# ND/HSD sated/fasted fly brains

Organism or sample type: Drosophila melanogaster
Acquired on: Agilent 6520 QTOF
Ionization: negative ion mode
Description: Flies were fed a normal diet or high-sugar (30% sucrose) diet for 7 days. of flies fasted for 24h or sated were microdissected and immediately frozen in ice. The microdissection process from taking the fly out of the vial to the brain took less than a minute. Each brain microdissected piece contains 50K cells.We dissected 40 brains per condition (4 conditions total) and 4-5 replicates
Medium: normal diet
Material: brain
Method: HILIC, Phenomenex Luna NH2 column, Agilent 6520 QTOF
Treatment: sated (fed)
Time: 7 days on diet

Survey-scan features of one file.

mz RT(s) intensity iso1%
392.958 1142 7.2e2 -
240.021 1143 1.4e3 -
136.042 1143 1.0e3 -
466.956 1143 9.0e2 -
166.039 1143 8.4e2 -
338.914 1143 8.3e2 -
208.952 1143 7.3e2 -
134.989 1144 9.5e2 -
456.846 1144 7.2e2 -
207.087 1145 2.4e3 -
397.879 1145 1.3e3 -
293.906 1145 7.0e2 -
480.982 1145 6.9e2 -
525.080 1147 1.3e3 -
524.972 1147 9.1e2 -
326.967 1148 2.3e3 -
193.989 1148 1.4e3 -
351.016 1148 1.2e3 -
388.975 1148 7.7e2 -
553.082 1148 7.5e2 -
500.968 1148 7.2e2 -
414.983 1149 1.9e3 -
233.932 1149 1.6e3 -
480.968 1149 1.3e3 -
230.021 1149 1.1e3 -
576.956 1149 1.1e3 -
98.959 1149 9.8e2 -
492.956 1149 9.5e2 -
114.024 1149 8.4e2 -
516.990 1149 7.7e2 -
306.082 1150 1.3e3 -
398.869 1150 1.0e3 -
137.946 1150 8.6e2 -
380.913 1150 8.5e2 -
422.000 1150 7.7e2 -
150.946 1150 7.0e2 -
310.912 1151 2.1e3 -
440.883 1151 1.1e3 -
77.048 1151 1.0e3 -
257.934 1151 8.7e2 -
